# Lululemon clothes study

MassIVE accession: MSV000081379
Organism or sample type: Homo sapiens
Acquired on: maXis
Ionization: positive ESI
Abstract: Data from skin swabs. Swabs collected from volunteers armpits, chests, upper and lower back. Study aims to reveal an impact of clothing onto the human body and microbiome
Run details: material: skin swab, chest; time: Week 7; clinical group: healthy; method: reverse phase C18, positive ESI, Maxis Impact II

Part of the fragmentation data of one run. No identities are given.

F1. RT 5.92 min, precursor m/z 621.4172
MZ;I
135.025;10
139.037;9
163.070;12
243.048;9
263.075;10
306.197;10
328.202;10
329.130;14
353.197;9
463.227;9
465.188;10
512.940;9
539.910;9
558.404;9
604.729;14
619.380;11
619.490;12
621.418;100

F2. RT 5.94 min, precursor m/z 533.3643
MZ;I
151.072;17
159.127;16
173.118;15
217.216;14
225.084;17
255.090;15
273.104;15
329.195;15
336.187;16
393.224;14
411.305;17
440.188;14
467.274;14
522.319;18
530.361;21
531.309;14
531.788;14
533.366;100

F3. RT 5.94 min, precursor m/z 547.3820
MZ;I
133.967;13
187.101;13
197.187;13
228.142;13
233.090;19
245.122;18
303.197;13
319.198;16
342.184;14
395.162;13
403.253;16
490.297;13
514.787;13
526.999;13
545.119;13
545.340;15
545.407;13
547.381;100

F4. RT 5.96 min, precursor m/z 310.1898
MZ;I
83.086;6
145.072;7
151.069;6
174.088;6
175.104;7
183.099;8
203.109;13
231.096;6
261.040;6
261.150;7
263.113;6
287.113;8
289.134;7
305.127;7
307.146;9
308.212;8
308.331;6
310.192;100

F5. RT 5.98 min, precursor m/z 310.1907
MZ;I
143.052;7
173.081;8
174.090;15
191.059;6
203.112;32
204.117;8
222.124;7
223.134;6
231.089;7
232.132;10
249.103;9
264.196;9
281.173;6
289.133;9
289.167;9
307.141;11
308.231;6
310.193;100

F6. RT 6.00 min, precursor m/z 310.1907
MZ;I
145.070;8
161.095;9
173.047;8
191.055;11
202.097;9
203.111;31
204.115;9
209.072;9
231.091;13
232.127;16
233.126;10
249.097;11
254.131;9
281.170;10
288.179;9
297.053;11
307.144;13
310.192;100

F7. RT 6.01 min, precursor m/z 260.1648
MZ;I
113.840;4
167.144;16
171.020;33
173.054;28
174.089;48
183.137;20
184.098;17
191.063;15
203.055;12
203.113;47
209.075;8
213.184;17
218.091;27
223.084;11
249.100;16
251.102;11
260.162;100

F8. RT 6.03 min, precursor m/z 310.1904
MZ;I
81.071;16
174.091;18
186.157;11
192.045;15
203.110;17
213.077;11
231.136;17
232.128;15
253.268;12
263.118;14
263.210;13
269.238;14
291.162;15
305.128;12
307.144;12
308.320;12
308.690;13
310.190;100

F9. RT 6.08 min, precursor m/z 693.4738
MZ;I
93.076;8
110.096;7
119.090;7
186.105;7
349.196;7
353.073;7
373.276;7
393.252;14
411.171;11
412.172;8
480.172;7
487.435;8
540.817;7
572.253;7
655.462;8
691.358;10
691.419;11
693.476;100

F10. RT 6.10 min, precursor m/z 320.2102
MZ;I
97.064;42
112.033;45
121.092;36
130.999;37
135.119;45
167.023;52
192.185;43
196.109;43
209.189;38
210.195;40
227.039;43
228.202;43
235.137;35
265.151;81
283.162;76
301.171;64
305.240;43
320.213;100

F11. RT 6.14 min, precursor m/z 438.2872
MZ;I
117.093;6
179.141;7
193.034;6
217.004;6
234.179;6
259.232;6
264.877;7
325.210;7
341.264;6
375.236;7
386.739;6
401.162;7
414.696;7
419.171;22
421.213;9
435.775;6
436.288;11
438.289;100

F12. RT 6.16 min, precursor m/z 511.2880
MZ;I
109.101;14
171.044;12
175.073;12
229.000;15
240.120;12
241.114;16
246.159;14
287.200;14
301.183;14
376.223;13
445.145;19
456.293;14
483.106;19
491.273;13
507.521;17
508.396;13
509.340;17
511.287;100

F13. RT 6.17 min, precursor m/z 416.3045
MZ;I
117.091;69
119.084;54
177.983;63
233.157;58
233.176;52
234.170;50
285.115;50
287.183;81
291.009;48
301.186;48
303.087;56
319.280;100
321.251;54
353.287;52
383.192;63
387.155;71
399.274;56
414.729;52

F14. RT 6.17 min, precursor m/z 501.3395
MZ;I
117.093;8
141.094;9
145.104;7
157.106;9
212.061;7
251.238;7
254.878;6
276.018;7
307.199;7
371.173;7
424.298;7
474.244;6
483.172;6
484.240;8
498.290;7
499.112;9
499.384;8
501.340;100

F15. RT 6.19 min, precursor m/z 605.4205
MZ;I
141.092;5
179.143;8
197.092;6
245.151;5
246.121;5
258.121;5
292.894;5
307.232;8
348.221;5
352.131;5
365.134;6
379.213;6
415.268;6
506.304;5
506.407;6
586.362;5
603.406;13
605.422;100

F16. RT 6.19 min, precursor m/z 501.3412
MZ;I
119.086;23
149.098;20
173.128;22
197.122;21
204.095;19
337.660;24
350.242;19
415.199;20
420.246;17
436.480;17
449.144;19
460.056;21
474.282;24
476.292;20
480.316;19
482.256;20
499.374;22
501.336;100

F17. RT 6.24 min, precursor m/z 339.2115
MZ;I
83.095;12
174.091;31
181.062;15
192.174;12
203.113;36
223.125;12
231.090;19
232.096;14
232.130;24
233.138;17
249.101;21
251.092;12
289.134;19
290.177;13
307.194;13
329.160;13
337.107;19
339.212;100

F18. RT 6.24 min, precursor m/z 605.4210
MZ;I
108.016;11
133.090;11
135.071;11
137.146;13
149.132;12
182.074;12
258.991;14
295.209;10
296.034;11
297.149;10
307.142;12
320.191;10
415.507;13
532.342;12
549.899;11
597.322;12
603.412;15
605.423;100

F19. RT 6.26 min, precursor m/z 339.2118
MZ;I
129.068;6
173.049;8
174.090;14
187.059;6
203.111;24
209.071;10
213.082;6
232.133;10
249.100;7
261.153;6
283.127;9
289.132;9
290.095;6
299.150;6
307.144;15
310.192;11
337.129;6
339.211;100

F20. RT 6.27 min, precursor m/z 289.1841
MZ;I
109.064;11
109.102;10
123.116;8
149.096;7
174.057;8
174.091;9
174.154;8
189.043;9
191.060;8
192.067;11
197.195;7
203.111;36
204.115;10
231.103;11
247.091;9
249.099;16
287.128;7
289.187;100

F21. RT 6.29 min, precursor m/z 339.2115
MZ;I
117.056;6
161.067;7
173.050;14
174.090;7
191.051;7
203.114;12
204.115;8
223.140;9
231.087;13
232.132;13
283.151;9
307.143;13
310.186;8
337.100;8
337.126;8
337.203;7
337.236;13
339.212;100

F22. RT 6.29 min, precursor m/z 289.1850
MZ;I
145.067;6
154.079;10
171.033;6
174.087;21
187.063;7
191.056;21
193.117;7
203.111;27
209.069;19
213.082;6
215.128;10
229.075;7
233.132;11
249.100;16
250.099;7
263.120;8
287.117;8
289.186;100

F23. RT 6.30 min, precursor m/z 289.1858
MZ;I
90.953;4
95.082;5
149.132;5
173.047;5
173.157;4
174.089;18
192.061;5
202.105;6
203.110;25
204.110;7
204.243;4
205.080;4
229.076;5
231.088;18
233.141;5
249.099;9
260.175;5
289.185;100

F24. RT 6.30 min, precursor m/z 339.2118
MZ;I
81.029;13
113.095;14
121.100;14
139.109;13
174.090;13
183.096;14
202.111;14
203.112;25
209.067;12
231.090;21
237.114;13
249.100;14
260.121;12
261.159;12
298.148;13
310.688;17
337.233;22
339.212;100

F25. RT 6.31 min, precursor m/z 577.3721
MZ;I
281.136;9
340.266;8
369.240;8
371.167;8
390.220;11
394.223;11
409.066;10
427.247;10
455.330;12
456.339;9
473.202;8
481.224;10
489.261;9
550.866;8
556.555;10
575.279;64
575.377;53
577.371;100

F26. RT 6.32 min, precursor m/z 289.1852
MZ;I
114.042;11
141.104;9
151.094;10
174.092;37
189.040;9
191.036;11
191.056;11
195.134;9
203.115;27
204.110;15
209.070;26
229.108;11
232.129;9
249.104;17
250.096;10
263.123;11
287.209;10
289.185;100

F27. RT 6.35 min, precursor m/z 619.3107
MZ;I
100.059;3
139.112;3
183.118;4
191.105;3
193.129;3
250.077;2
302.147;3
305.208;5
339.250;2
355.130;2
403.249;3
405.204;2
446.148;2
499.360;18
500.357;3
540.348;4
603.388;2
619.311;100

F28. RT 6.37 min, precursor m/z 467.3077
MZ;I
89.068;4
115.074;5
117.090;11
154.152;4
161.140;5
175.134;4
233.175;5
290.170;4
313.198;4
315.207;5
365.194;4
387.291;6
464.290;7
464.552;4
464.800;5
465.218;8
465.299;10
467.307;100

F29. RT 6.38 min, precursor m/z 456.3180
MZ;I
81.034;44
101.103;34
115.071;34
117.091;100
118.095;34
120.085;33
121.104;36
175.119;33
175.135;46
186.132;34
198.088;38
233.177;36
234.176;39
237.193;44
291.214;49
331.206;34
383.164;38
426.305;34

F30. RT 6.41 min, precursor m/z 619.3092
MZ;I
89.062;8
93.070;8
265.016;8
272.128;9
308.248;8
319.228;9
339.246;8
349.267;8
351.235;9
354.084;8
369.164;7
401.290;8
499.357;24
500.366;8
549.004;8
617.364;12
617.415;13
619.309;100

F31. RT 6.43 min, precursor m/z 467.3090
MZ;I
81.031;11
177.113;11
231.111;13
233.175;16
234.173;12
273.130;11
281.183;11
312.695;11
313.203;11
320.020;13
359.210;11
385.300;19
388.099;12
390.162;12
451.359;12
464.293;17
464.819;15
467.307;100

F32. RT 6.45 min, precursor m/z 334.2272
MZ;I
97.099;57
158.986;48
165.031;46
202.105;63
205.191;59
207.119;56
221.015;54
242.219;50
269.097;52
279.162;63
293.183;54
297.172;96
298.241;54
313.724;44
316.227;44
324.187;50
332.284;54
334.225;100

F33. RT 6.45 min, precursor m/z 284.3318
MZ;I
97.113;4
119.088;9
124.990;10
125.099;7
129.093;7
135.101;5
137.137;6
153.172;6
192.177;5
195.178;5
199.169;9
240.231;9
265.165;7
265.269;5
267.232;5
274.175;2
280.302;7
284.332;100

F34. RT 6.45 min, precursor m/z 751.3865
MZ;I
131.085;7
133.090;7
259.136;8
279.143;8
281.083;9
287.138;8
328.191;8
348.991;8
441.282;9
465.123;9
556.818;7
631.437;17
632.438;9
649.452;8
656.441;7
748.970;8
749.444;9
751.387;100

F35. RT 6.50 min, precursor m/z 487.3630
MZ;I
89.058;11
121.100;15
183.072;13
221.128;13
256.176;11
289.160;15
329.203;11
330.178;13
330.215;11
338.246;15
426.277;12
439.160;16
467.351;12
473.225;15
479.324;13
480.810;11
485.288;31
487.363;100

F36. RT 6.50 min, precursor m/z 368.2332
MZ;I
81.035;13
117.093;13
153.066;10
174.091;16
189.042;14
203.100;16
205.066;10
209.072;10
214.127;10
232.136;19
261.153;15
289.122;12
304.131;10
307.212;12
308.128;11
329.166;13
347.170;22
368.234;100

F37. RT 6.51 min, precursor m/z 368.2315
MZ;I
90.980;8
118.093;9
173.050;19
174.086;9
175.094;9
203.111;19
229.081;10
232.093;12
232.133;17
243.135;8
289.130;18
307.146;12
308.159;9
329.032;10
331.297;9
347.112;8
347.173;9
368.235;100

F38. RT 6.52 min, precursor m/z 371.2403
MZ;I
99.081;33
107.070;50
175.133;34
191.058;28
191.182;27
233.142;33
235.097;30
252.150;32
308.155;28
314.198;28
340.223;33
355.228;29
358.004;30
368.729;31
369.236;41
369.240;63
369.740;28
371.235;100

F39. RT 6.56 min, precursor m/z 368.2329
MZ;I
133.083;19
174.089;14
177.114;13
179.152;12
185.104;9
189.037;9
203.116;20
205.076;9
231.091;12
232.131;21
284.086;10
289.129;16
307.149;16
308.151;9
329.166;9
345.159;9
347.176;23
368.232;100

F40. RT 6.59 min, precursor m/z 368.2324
MZ;I
107.089;66
189.040;63
195.056;89
213.080;74
214.119;66
225.093;74
229.076;69
266.842;97
275.083;77
305.125;69
309.275;74
326.210;77
344.191;80
346.811;66
347.197;94
348.118;91
351.295;74
368.229;100

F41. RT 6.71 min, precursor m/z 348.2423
MZ;I
93.074;35
112.029;59
121.107;43
123.112;32
127.108;30
167.028;38
177.145;31
223.049;55
230.140;36
237.219;30
255.235;46
258.169;34
293.177;36
294.189;30
311.188;38
312.197;42
329.199;53
348.241;100

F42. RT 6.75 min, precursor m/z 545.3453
MZ;I
93.022;12
175.137;11
259.126;17
303.197;15
329.208;57
330.215;41
331.208;17
333.233;11
343.224;23
369.230;12
371.183;12
371.219;26
372.214;10
377.250;11
387.246;24
426.339;10
429.253;12
545.343;100

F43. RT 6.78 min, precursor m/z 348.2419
MZ;I
93.068;60
97.064;100
98.108;56
111.078;50
121.030;68
123.117;50
135.062;52
202.117;76
205.078;61
220.211;60
223.052;63
237.221;50
238.227;85
293.179;98
311.186;58
312.194;81
329.196;56
348.238;90

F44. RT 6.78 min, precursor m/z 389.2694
MZ;I
81.031;64
99.079;46
101.102;21
115.077;36
116.076;20
117.090;91
135.103;24
157.123;100
158.124;24
175.073;21
175.135;32
233.173;26
253.167;22
291.216;56
331.244;25
339.679;22
371.242;28
372.236;20

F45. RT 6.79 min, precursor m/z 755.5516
MZ;I
99.081;23
101.097;5
115.076;8
117.091;6
157.123;100
158.126;10
159.136;2
175.133;8
215.165;39
216.169;6
233.175;12
273.206;10
291.217;4
331.249;5
349.259;3
389.293;2
755.551;8

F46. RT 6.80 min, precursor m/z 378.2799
MZ;I
87.042;23
99.077;21
107.087;22
108.078;27
115.076;34
117.092;100
123.025;24
157.122;47
173.123;21
175.134;99
183.207;27
195.120;53
206.996;23
233.176;51
258.140;21
291.220;38
355.731;21
369.251;30

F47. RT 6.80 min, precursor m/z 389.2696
MZ;I
81.031;52
99.081;37
115.077;29
117.091;65
118.093;33
157.122;100
173.118;16
175.133;61
176.141;16
177.115;14
215.131;14
215.162;25
233.176;24
273.154;14
309.222;15
329.270;14
367.268;16
371.242;19

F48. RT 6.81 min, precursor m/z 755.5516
MZ;I
99.081;34
101.096;7
115.076;15
117.091;12
157.123;100
158.127;13
159.138;3
175.133;18
215.165;53
216.168;5
233.175;14
234.178;5
273.206;13
291.218;4
331.248;3
349.259;6
407.302;3
755.551;11

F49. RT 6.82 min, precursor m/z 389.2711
MZ;I
81.032;25
99.080;100
100.085;30
117.089;93
118.095;31
135.106;25
157.124;36
163.156;26
167.097;24
175.132;77
177.122;29
231.157;39
233.181;30
270.141;31
273.210;25
291.213;28
367.264;25
371.244;42

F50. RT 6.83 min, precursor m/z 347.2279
MZ;I
97.105;5
115.005;4
173.046;4
203.112;23
204.115;12
223.087;5
231.089;5
231.139;5
232.136;7
237.223;7
249.100;10
263.127;6
289.134;9
290.138;7
290.170;4
318.185;4
338.733;5
347.228;100

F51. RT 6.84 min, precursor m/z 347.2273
MZ;I
133.019;5
173.048;7
174.089;19
193.114;5
203.110;28
209.069;6
231.091;13
232.130;10
247.079;5
249.103;9
261.146;4
261.165;5
289.130;9
305.129;4
307.140;9
318.196;4
320.709;5
347.228;100

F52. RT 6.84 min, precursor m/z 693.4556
MZ;I
115.112;4
177.108;4
312.879;4
347.224;5
356.213;3
358.219;4
360.253;3
405.241;5
423.203;4
491.652;5
497.671;3
499.780;3
506.157;3
515.592;3
596.920;4
612.458;4
691.309;3
693.456;100

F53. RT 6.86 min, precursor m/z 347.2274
MZ;I
145.071;4
173.047;3
174.090;9
191.059;11
203.112;19
204.123;4
209.069;8
231.091;8
232.132;15
233.138;3
247.083;4
249.064;3
249.103;12
261.155;6
289.134;9
289.197;3
307.141;9
347.229;100

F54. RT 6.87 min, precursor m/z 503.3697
MZ;I
97.062;36
99.084;35
107.083;24
109.103;24
117.091;100
133.090;24
135.094;26
146.127;25
175.130;50
220.075;36
229.148;34
233.175;33
234.173;39
291.204;26
349.262;32
358.211;26
398.776;32
501.376;38

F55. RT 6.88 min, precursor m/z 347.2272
MZ;I
115.005;4
173.051;4
174.090;15
191.059;11
200.123;3
203.112;21
213.074;3
229.080;4
229.106;3
231.090;5
232.133;9
249.103;4
271.124;5
289.144;5
307.144;6
308.152;5
318.210;5
347.229;100

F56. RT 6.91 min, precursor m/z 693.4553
MZ;I
198.995;8
207.022;8
214.924;13
280.776;7
348.304;9
355.270;10
355.300;12
361.290;7
427.215;7
491.251;8
492.222;11
597.513;8
599.413;8
618.436;10
634.320;9
643.769;7
691.462;26
693.453;100

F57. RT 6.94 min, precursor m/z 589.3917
MZ;I
101.051;17
141.172;16
233.080;18
318.917;17
338.253;14
365.286;12
370.772;14
376.724;18
428.306;12
459.233;13
515.354;29
534.330;16
543.386;22
546.547;17
557.289;14
564.789;13
586.441;13
589.391;100

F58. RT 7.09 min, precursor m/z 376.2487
MZ;I
115.112;5
173.050;5
174.092;11
191.060;8
203.113;18
213.081;6
229.074;5
231.087;8
232.134;21
249.100;5
261.156;5
271.120;8
289.136;14
290.137;7
307.147;7
308.137;5
347.177;12
376.248;100

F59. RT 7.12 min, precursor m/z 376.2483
MZ;I
173.047;7
174.091;15
191.061;8
203.112;19
229.077;6
231.091;7
232.133;10
249.102;13
252.144;4
261.158;7
287.118;5
289.132;14
307.143;13
319.201;4
345.192;4
347.173;11
347.230;4
376.248;100

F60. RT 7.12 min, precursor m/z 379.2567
MZ;I
173.149;22
174.094;18
175.091;21
177.065;16
195.056;17
203.106;17
204.110;16
237.102;24
250.089;18
273.168;18
288.125;22
303.149;19
310.179;20
347.739;39
376.748;60
377.255;100
377.747;26
379.256;62

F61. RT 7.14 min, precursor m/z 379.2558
MZ;I
121.102;22
125.052;18
159.011;15
162.978;17
204.116;21
214.153;20
231.065;19
231.090;18
261.149;16
262.093;17
267.111;15
307.139;23
348.143;16
368.100;17
376.700;25
376.754;39
377.249;92
379.254;100

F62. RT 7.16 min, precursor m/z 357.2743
MZ;I
87.042;14
99.083;16
100.085;15
115.112;31
117.091;100
118.097;13
135.104;22
157.016;12
173.151;13
175.132;49
176.140;14
191.041;15
233.171;33
251.182;28
282.172;15
291.219;15
344.205;13
355.318;15

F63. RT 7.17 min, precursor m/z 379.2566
MZ;I
111.101;28
115.109;31
133.085;32
174.096;37
174.146;24
233.838;25
239.089;23
271.208;24
311.158;24
311.221;34
315.232;28
367.138;24
368.268;30
368.742;27
376.751;63
377.249;98
377.741;27
379.256;100

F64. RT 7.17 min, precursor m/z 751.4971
MZ;I
237.206;8
349.143;9
357.156;10
369.262;13
387.126;10
387.260;10
423.194;10
483.367;8
510.228;13
559.231;11
601.290;8
635.171;8
639.283;8
660.329;9
733.517;8
747.477;14
749.242;12
751.495;100

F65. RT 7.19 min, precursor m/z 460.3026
MZ;I
89.060;16
117.095;14
133.084;30
167.108;13
177.113;14
273.263;16
287.254;15
421.337;14
437.272;19
444.271;25
445.317;15
449.322;17
457.283;15
457.348;72
457.799;18
458.301;99
458.352;76
460.301;100

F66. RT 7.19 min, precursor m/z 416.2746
MZ;I
89.049;7
89.062;9
130.994;6
133.082;10
133.098;7
155.103;7
168.106;7
177.110;10
211.203;7
222.133;8
283.181;7
355.653;9
413.768;11
414.275;11
414.330;8
414.420;12
414.767;7
416.274;100

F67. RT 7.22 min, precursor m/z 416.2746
MZ;I
87.044;7
95.075;7
133.095;8
177.113;9
210.117;12
232.121;9
254.137;7
255.192;7
285.289;9
287.173;7
301.224;7
339.280;7
368.430;8
391.753;7
397.740;8
413.769;7
414.336;13
416.275;100

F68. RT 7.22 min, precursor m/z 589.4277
MZ;I
107.087;3
115.074;2
143.105;3
177.004;3
211.160;2
305.212;2
307.108;2
393.221;2
411.368;3
412.356;2
469.192;2
497.361;2
548.851;3
569.152;2
573.312;2
574.056;2
586.491;3
589.429;100

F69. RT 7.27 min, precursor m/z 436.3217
MZ;I
80.947;6
97.066;9
99.079;43
101.095;6
115.074;25
117.091;100
118.094;11
135.103;7
157.122;22
158.128;7
159.136;6
175.133;53
176.133;11
215.164;7
233.175;27
234.176;11
291.217;13
349.259;9

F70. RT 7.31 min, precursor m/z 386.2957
MZ;I
99.080;4
115.073;10
115.111;25
117.092;100
118.093;12
135.101;17
157.121;4
159.137;8
173.153;26
175.133;35
176.137;8
203.145;5
233.175;39
234.172;7
291.213;14
292.217;5
349.255;7
367.273;5

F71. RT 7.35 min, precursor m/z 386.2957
MZ;I
97.097;3
99.083;4
108.091;3
115.076;6
115.112;22
117.092;100
118.094;4
157.122;3
173.153;17
174.157;5
175.134;39
176.137;6
233.174;27
234.181;5
291.217;10
309.230;4
349.255;7
367.267;4

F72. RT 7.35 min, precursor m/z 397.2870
MZ;I
81.031;18
101.096;14
115.112;76
117.092;100
118.096;12
173.154;48
174.157;8
175.133;67
176.136;8
177.141;6
233.174;49
234.178;8
251.185;8
291.218;28
349.261;13
367.273;10
369.261;7
397.282;7

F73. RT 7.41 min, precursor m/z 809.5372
MZ;I
173.152;10
193.020;7
225.105;8
250.915;7
277.144;7
344.818;8
349.278;9
387.805;10
414.704;10
429.119;7
487.747;7
511.331;7
540.840;7
607.303;8
722.904;8
788.328;7
807.527;11
809.537;100

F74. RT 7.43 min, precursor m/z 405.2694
MZ;I
81.031;29
133.063;38
155.034;30
191.058;45
203.109;79
222.133;31
227.042;30
231.081;28
235.073;31
269.173;30
285.108;31
310.186;36
326.156;30
328.209;28
329.213;28
340.241;29
347.179;36
405.272;100
